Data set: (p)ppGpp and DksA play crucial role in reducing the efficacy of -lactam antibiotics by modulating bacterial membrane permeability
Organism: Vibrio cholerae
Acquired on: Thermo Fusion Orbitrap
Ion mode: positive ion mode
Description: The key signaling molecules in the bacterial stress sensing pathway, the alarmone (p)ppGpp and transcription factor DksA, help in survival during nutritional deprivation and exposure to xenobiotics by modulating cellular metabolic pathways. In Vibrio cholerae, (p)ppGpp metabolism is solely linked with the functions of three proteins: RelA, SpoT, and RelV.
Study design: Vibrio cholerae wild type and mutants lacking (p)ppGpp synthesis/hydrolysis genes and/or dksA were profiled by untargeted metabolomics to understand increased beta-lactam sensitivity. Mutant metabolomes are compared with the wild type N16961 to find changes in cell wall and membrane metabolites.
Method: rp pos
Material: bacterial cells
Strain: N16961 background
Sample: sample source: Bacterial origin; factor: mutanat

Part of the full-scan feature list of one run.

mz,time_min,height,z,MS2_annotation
120.9808,0.52,1.0e5,-,
84.9599,0.55,6.3e5,-,
102.9705,0.55,5.0e5,-,
119.0191,0.55,4.6e5,1,
105.0035,0.55,4.0e5,1,
116.9861,0.55,2.6e5,-,
86.9929,0.55,2.4e5,-,
132.9983,0.55,1.9e5,-,
101.0085,0.55,1.7e5,-,
130.9653,0.55,1.5e5,-,
301.1687,0.55,1.4e5,-,
285.1912,0.55,1.3e5,-,
133.0347,0.55,1.3e5,-,
147.0139,0.55,1.1e5,-,
134.9967,0.55,1.0e5,-,
162.9915,0.55,6.1e4,-,
151.0088,0.55,6.0e4,-,
161.0122,0.55,5.5e4,-,
239.1983,0.60,1.2e6,1,
297.2401,0.60,3.0e5,1,
467.1021,0.60,2.0e5,1,
283.2244,0.60,1.6e5,1,C15H32NaO3+
313.2140,0.60,1.2e5,-,
393.0833,0.60,1.2e5,-,
155.0679,0.60,1.1e5,-,
136.0734,0.60,1.1e5,-,
309.2037,0.60,9.7e4,1,
161.0937,0.60,6.5e4,-,
255.1567,0.60,6.3e4,-,
141.0888,0.60,5.1e4,-,
255.1721,0.63,2.3e5,-,
320.9748,0.63,1.2e5,-,
299.1984,0.63,7.1e4,-,
142.9481,0.66,1.9e5,-,
298.9928,0.66,1.0e5,-,
170.0425,0.69,9.5e5,-,
98.9843,0.69,5.0e5,-,
283.0189,0.69,4.3e5,-,
216.0631,0.69,3.9e5,-,
147.0765,0.69,2.6e5,-,
203.0526,0.69,1.4e5,-,
261.0370,0.69,1.2e5,-,
243.0264,0.69,1.2e5,-,
186.0163,0.69,1.1e5,-,
90.0551,0.69,8.7e4,-,
253.0083,0.69,6.3e4,-,
225.0158,0.69,5.6e4,-,
173.0209,0.69,5.2e4,-,
148.0605,0.72,2.3e7,1,C5H9NO4 [M+H]+
130.0500,0.72,2.5e6,-,
102.0551,0.72,4.7e5,-,
84.0445,0.72,4.2e5,-,
449.1167,0.72,2.1e5,-,
104.0707,0.72,1.9e5,-,
291.1299,0.72,1.4e5,-,C10H19N4O6+
247.0577,0.72,1.4e5,-,
118.0864,0.72,1.0e5,-,
120.0656,0.72,7.0e4,-,
249.0635,0.72,6.4e4,-,
269.0397,0.72,5.5e4,-,
490.1769,0.75,1.7e6,-,
369.1504,0.75,1.7e5,-,
112.0507,0.78,1.8e6,-,
365.1055,0.78,4.2e5,1,
391.1824,0.78,1.9e5,1,C15H27N4O8+
360.1501,0.78,1.7e5,-,
196.0948,0.78,8.9e4,-,
441.1005,0.78,8.8e4,-,
586.1955,0.78,6.2e4,-,
116.0708,0.81,9.2e5,-,
162.0762,0.81,6.7e5,1,
235.0926,0.81,5.7e5,-,
325.1129,0.81,3.8e5,-,
161.0921,0.81,2.3e5,-,C6H13N2O3+
427.0953,0.81,2.3e5,-,
204.0867,0.81,2.3e5,-,C8H14NO5+
487.1658,0.81,2.2e5,1,
222.0972,0.81,1.9e5,-,
608.0890,0.81,1.4e5,-,
603.1533,0.81,1.2e5,-,
268.0849,0.81,7.7e4,-,
244.0792,0.81,6.8e4,-,
765.2060,0.81,6.6e4,-,
144.0656,0.81,6.6e4,-,
505.1764,0.81,6.1e4,-,
70.0653,0.81,5.0e4,-,
247.1290,0.84,8.6e5,1,
131.1180,0.84,4.0e5,-,N-acetylputrescine; C6H14N2O [M+H]+
324.0591,0.84,2.6e5,-,
527.1583,0.84,2.6e5,1,
667.2292,0.84,2.0e5,1,
649.2186,0.84,1.4e5,1,
249.1081,0.84,1.2e5,-,
522.2029,0.84,1.2e5,-,
245.1132,0.84,1.2e5,-,
829.2819,0.84,1.0e5,-,
560.0791,0.84,9.4e4,-,
219.0975,0.84,7.8e4,-,
689.2111,0.84,7.2e4,1,
217.0319,0.90,1.1e5,-,
157.0108,0.93,2.3e5,1,
189.0734,0.96,7.3e4,-,
322.9928,0.96,6.4e4,1,C6H13O11P2+
341.0034,0.96,5.1e4,-,C6H15O12P2+
79.0214,1.05,3.4e6,1,
101.0034,1.05,5.0e5,1,
157.0352,1.05,2.2e5,-,C4H13O2S2+
277.1031,1.05,1.9e5,1,
179.0171,1.05,6.8e4,-,
231.6134,1.08,2.6e5,2,
462.2195,1.08,1.9e5,1,
136.0618,1.11,1.0e5,-,C5H6N5+
152.0568,1.14,2.0e6,1,
118.0865,1.14,8.2e5,1,C5H12NO2+
72.0810,1.14,1.8e5,1,
244.0928,1.14,5.6e4,-,
325.0881,1.16,2.7e5,1,
303.1062,1.16,2.5e5,-,C10H11N10O2+
395.1424,1.16,6.2e4,-,
148.0969,1.16,5.9e4,-,C6H14NO3+
348.0704,1.19,4.3e5,1,
174.0387,1.19,3.2e5,1,
396.1127,1.19,1.3e5,-,
364.0653,1.19,1.0e5,-,
190.0126,1.19,5.4e4,-,
113.0347,1.22,8.9e5,1,
249.1081,1.22,1.9e5,1,C9H17N2O6+
231.0976,1.22,8.8e4,1,C9H15N2O5+
245.0632,1.25,2.3e5,1,
308.0911,1.31,3.4e5,1,
124.0394,1.37,6.6e6,1,
150.0585,1.40,8.6e5,1,Methionine; C5H11NO2S [M+H]+
133.0319,1.40,1.2e5,1,C5H9O2S+
139.0503,1.40,9.9e4,1,C6H7N2O2+
123.0554,1.43,8.2e4,-,
245.0632,1.55,1.5e5,1,
137.0459,1.67,4.0e6,1,
273.0844,1.67,6.3e5,1,C10H9N8O2+
138.0429,1.67,6.0e4,-,
295.0664,1.70,5.6e5,1,
159.0278,1.73,3.1e5,1,
130.0500,1.84,1.2e5,-,
245.1132,1.90,8.0e4,1,C10H17N2O5+
248.0319,1.99,8.6e4,-,Pyridoxal 5'-phosphate; C8H10NO6P [M+H]+
371.1015,2.14,1.2e6,-,
137.1327,2.14,5.8e5,-,
153.1275,2.14,4.9e5,-,
372.1000,2.14,2.5e5,-,
223.0637,2.14,2.1e5,-,
373.0981,2.14,2.1e5,-,
81.0700,2.14,1.7e5,-,
202.1802,2.20,1.2e5,1,4-Hydroxy-1-(2-hydroxyethyl)-2;2;6;6-tetramethylpiperidine; C11H23NO2 [M+H]+
206.0482,2.23,1.7e5,1,C7H12NO4S+
102.9704,2.32,8.4e4,-,
389.1119,2.32,8.1e4,-,
267.0589,2.43,4.3e5,1,
113.0347,2.43,4.0e5,1,
511.1285,2.43,8.4e4,1,
489.1465,2.43,7.8e4,1,
245.0769,2.46,4.2e5,1,
329.0293,2.46,6.3e4,1,
462.1467,2.55,5.1e4,-,
182.0814,2.64,8.8e5,1,Tyrosine; C9H11NO3 [M+H]+
165.0547,2.67,9.4e4,1,
132.1021,2.73,1.0e6,1,
86.0966,2.73,2.4e5,1,
221.1537,2.82,4.5e5,-,C14H21O2+
176.0376,2.85,1.4e5,1,C6H10NO3S+
447.1166,2.91,1.8e5,-,
132.1020,3.00,2.5e6,1,C6H14NO2+
86.0966,3.00,4.2e5,1,
259.0925,3.00,1.6e5,1,
307.0833,3.11,2.6e5,2,
613.1595,3.11,5.1e4,1,
220.0638,3.17,7.5e4,1,C8H14NO4S+
445.1203,3.29,8.7e5,1,
234.2428,3.29,5.0e4,-,C13H32NO2+
215.1391,3.38,6.2e4,1,
152.0568,3.44,3.7e5,1,C5H6N5O+
284.0990,3.44,3.6e5,1,C10H14N5O5+
239.1982,3.62,4.0e5,1,
268.1042,3.70,3.3e6,1,
136.0618,3.70,5.9e4,-,
290.0860,3.70,5.8e4,-,
269.1014,3.70,5.6e4,-,
380.1123,3.73,1.0e5,1,
169.0472,3.73,7.9e4,-,
261.1445,3.82,1.3e5,-,
291.0700,3.85,5.1e5,-,
194.1176,3.85,1.0e5,1,
284.0991,3.91,1.5e7,1,C10H14N5O5+
137.0459,3.91,6.7e6,1,
269.0882,3.91,6.7e6,1,
537.1692,3.91,5.8e6,1,
552.1801,3.91,4.4e6,1,
152.0568,3.91,2.5e6,1,
567.1906,3.91,7.5e5,1,
285.0962,3.91,2.2e5,-,
270.0855,3.91,1.0e5,-,
820.2603,3.91,6.5e4,-,
247.1289,3.94,5.4e5,-,Val-Glu; C10H18N2O5 [M+H]+
306.0809,3.97,1.4e5,1,
574.1617,3.97,1.4e5,1,
268.1041,4.06,3.4e5,-,2'-Deoxyguanosine; C10H13N5O4 [M+H]+
375.1147,4.06,9.9e4,-,
290.0860,4.06,9.6e4,-,C10H13N5NaO4+
137.0459,4.12,4.5e5,1,
275.0751,4.12,2.6e5,-,
253.0931,4.12,7.0e4,-,Deoxyinosine; C10H12N4O4 [M+H]+
664.2310,4.15,6.1e4,1,
737.3201,4.15,5.4e4,1,
163.9767,4.18,1.1e5,1,
290.1711,4.21,3.3e5,-,
263.0698,4.23,7.2e5,1,C9H15N2O5S+
356.1201,4.26,1.0e5,1,C13H18N5O7+
246.0972,4.26,7.3e4,-,
217.1547,4.29,1.4e5,-,C10H21N2O3+
808.3572,4.32,1.1e5,-,
404.6824,4.32,1.0e5,-,
597.6783,4.35,7.6e5,2,
608.6695,4.35,2.6e5,2,
619.6605,4.35,1.0e5,2,
616.6518,4.35,6.4e4,2,
624.6370,4.35,5.4e4,-,
573.1907,4.38,2.0e6,1,
314.0637,4.38,8.5e4,-,
437.1768,4.38,7.8e4,-,
321.1657,4.38,6.3e4,-,
276.1080,4.41,2.1e6,1,C11H18NO7+
298.0899,4.41,1.1e6,1,C11H17NNaO7+
737.3201,4.41,1.2e5,-,
360.0603,4.41,5.4e4,-,
186.0761,4.41,5.2e4,-,
166.0863,4.50,6.2e6,1,C9H12NO2+
120.0810,4.50,9.0e5,1,C8H10N+
188.0682,4.50,7.8e4,-,
298.1146,4.56,2.0e5,-,
808.3571,4.59,2.7e5,1,
288.1918,4.59,1.9e5,1,C13H26N3O4+
404.6823,4.59,1.7e5,2,
367.6408,4.59,1.5e5,2,
318.2024,4.62,6.9e4,-,C14H28N3O5+
525.1829,4.65,1.3e5,-,
219.1339,4.71,1.1e5,-,
261.1446,4.80,4.9e5,1,C11H21N2O5+
255.0588,4.86,2.2e5,1,C8H12N2NaO6+
260.1605,4.86,1.2e5,-,C11H22N3O4+
233.0768,4.86,8.6e4,1,
302.1963,4.89,4.0e5,-,
220.1180,4.91,2.9e5,-,pantothenic acid; C9H17NO5 [M+H]+
242.0999,4.91,1.6e5,-,
229.1547,4.91,9.3e4,-,
203.1391,4.91,7.9e4,-,
169.0496,4.94,1.0e5,-,
497.1161,4.94,6.5e4,-,
189.1234,4.97,5.0e4,-,C8H17N2O3+
233.1496,5.00,2.5e5,-,
243.1830,5.00,1.8e5,2,
139.1118,5.03,2.7e5,-,C9H15O+
261.1445,5.03,9.5e4,-,
456.0462,5.03,5.2e4,-,
376.6824,5.06,9.8e4,-,
152.0567,5.09,1.2e5,-,
149.0026,5.09,1.2e5,-,
360.2130,5.09,6.7e4,-,C16H30N3O6+
326.1097,5.12,2.8e6,1,
348.0915,5.12,3.9e5,1,
114.0915,5.12,3.5e5,-,C6H12NO+
121.0860,5.12,5.0e4,-,
133.0346,5.15,7.7e4,-,
401.7373,5.15,7.1e4,2,
311.0988,5.18,6.5e5,-,C12H15N4O6+
231.1704,5.18,2.5e5,-,
333.0806,5.18,2.3e5,-,C12H14N4NaO6+
719.3095,5.18,1.8e5,1,
132.9583,5.18,9.1e4,-,
137.0458,5.18,5.7e4,-,
534.2772,5.18,5.1e4,-,
229.1547,5.27,2.5e5,1,
730.2428,5.27,2.3e5,1,
365.6251,5.27,1.7e5,2,
487.2876,5.27,1.4e5,-,C21H39N6O7+
302.2075,5.30,1.0e5,1,
149.0122,5.30,5.1e4,-,
261.2425,5.33,2.1e5,-,C15H33O3+
487.7615,5.33,7.6e4,-,
239.1982,5.36,5.1e5,-,
84.9598,5.36,1.0e5,-,
293.1910,5.48,7.9e4,-,
205.0973,5.51,8.0e5,1,Tryptophan; C11H12N2O2 [M+H]+
298.0970,5.51,5.9e5,1,5'-methylthioadenosine; C11H15N5O3S [M+H]+
188.0706,5.51,2.7e5,1,
231.1703,5.51,2.3e5,1,C11H23N2O3+
549.0782,5.51,1.2e5,2,
473.2538,5.54,3.0e5,2,
728.2271,5.54,1.0e5,1,
296.1355,5.62,1.4e6,1,
820.8492,5.62,7.0e4,2,
231.0434,5.65,7.6e4,-,
149.0026,5.68,1.3e5,-,
174.0220,5.68,6.3e4,-,
383.1943,5.71,6.6e4,-,
396.5440,5.74,6.3e4,-,
153.1275,5.80,2.6e5,-,
316.2119,5.80,7.1e4,-,C16H30NO5+
137.1327,5.83,5.5e5,-,
371.2167,5.83,1.7e5,3,
231.1704,5.86,5.7e5,1,C11H23N2O3+
263.1390,5.86,5.4e4,-,
591.2986,6.01,7.2e4,-,
316.2231,6.07,1.6e5,1,C15H30N3O4+
786.1644,6.07,8.4e4,-,
185.0808,6.07,6.1e4,1,C9H13O4+
346.1973,6.10,2.1e5,1,
245.1860,6.36,7.4e4,-,
450.2165,6.45,1.9e5,2,
265.1547,6.51,5.2e4,-,C14H21N2O3+
674.3721,6.54,6.8e4,-,
457.1119,6.60,3.0e5,-,flavin mononucleotide; C17H21N4O9P [M+H]+
81.0700,6.60,1.5e5,-,
452.2300,6.63,9.5e4,3,
125.0390,6.63,6.0e4,-,
414.8971,6.72,6.2e4,3,
245.1861,6.75,5.8e5,1,
591.5911,6.75,5.1e4,3,
541.2800,6.78,2.0e5,2,
450.5556,6.78,6.1e4,3,
615.3100,6.78,6.0e4,3,
328.2231,6.78,5.1e4,-,
745.8875,6.81,6.1e4,-,
139.1118,6.87,2.9e5,-,Isophorone; C9H14O [M+H]+
474.5845,7.01,1.1e5,3,
238.0993,7.01,5.5e4,-,
563.2727,7.04,6.9e4,3,
809.9072,7.07,7.0e4,2,
377.1457,7.13,1.6e5,-,Riboflavin; C17H20N4O6 [M+H]+
501.2526,7.13,9.0e4,3,
340.2596,7.13,6.9e4,-,
332.2181,7.13,6.5e4,1,
362.2415,7.13,6.4e4,-,
360.2130,7.19,1.3e5,1,C16H30N3O6+
507.6073,7.19,1.1e5,3,
573.7934,7.19,8.2e4,2,
318.1813,7.19,5.8e4,-,
609.3120,7.19,5.2e4,2,
443.7660,7.25,9.6e4,2,
236.6784,7.25,6.7e4,2,
279.1703,7.28,9.7e4,-,C15H23N2O3+
374.2286,7.31,6.1e4,-,
590.2676,7.34,2.4e5,2,
601.2589,7.34,5.7e4,2,
330.2388,7.43,7.3e4,1,
239.0890,7.46,2.3e5,-,
217.1071,7.46,1.1e5,-,
631.3299,7.46,7.0e4,-,C27H47N6O11+
450.2167,7.52,5.3e4,-,
550.3216,7.58,3.0e5,1,
241.0683,7.58,1.7e5,-,
236.1129,7.58,6.0e4,-,C9H18NO6+
869.9521,7.58,5.6e4,2,
159.0652,7.58,5.2e4,-,
87.0806,7.64,1.1e5,-,C5H11O+
605.8144,7.64,5.0e4,-,
182.1903,7.66,5.6e4,-,
614.8142,7.75,1.0e5,2,
640.4030,7.75,6.3e4,-,
111.0805,7.81,1.3e5,1,C7H11O+
199.0941,7.84,1.2e5,1,
344.2544,7.87,7.7e4,-,
175.0358,7.90,5.4e4,-,C6H11N2S2+
631.3174,7.93,9.7e4,-,
694.3755,7.99,7.3e4,2,
347.2041,8.05,1.6e5,1,
325.2221,8.05,6.9e4,1,
592.3016,8.05,5.7e4,-,
223.1305,8.05,5.4e4,-,
487.2190,8.08,1.7e6,1,C24H31N4O7+
321.1310,8.11,1.9e6,1,
619.2726,8.11,7.1e5,1,
299.1490,8.11,5.7e5,1,C15H23O6+
149.0962,8.11,2.2e5,-,
165.0758,8.11,2.1e5,-,
316.1755,8.11,1.7e5,-,C15H26NO6+
383.1014,8.11,9.9e4,-,
337.1048,8.11,9.5e4,-,
135.0805,8.11,9.1e4,-,
288.2534,8.11,6.5e4,1,
218.2116,8.14,1.1e6,1,
262.2377,8.20,1.9e5,-,C14H32NO3+
142.1227,8.20,6.9e4,-,
185.1149,8.26,1.0e6,1,
163.1330,8.26,4.4e5,1,
107.0704,8.26,7.4e4,-,
223.1305,8.32,1.0e5,1,
290.2690,8.32,5.8e4,1,C16H36NO3+
116.9860,8.35,2.9e5,-,
211.0941,8.35,1.7e5,1,
103.0755,8.35,9.3e4,1,
227.1253,8.40,5.7e4,-,
116.9861,8.43,3.1e5,-,
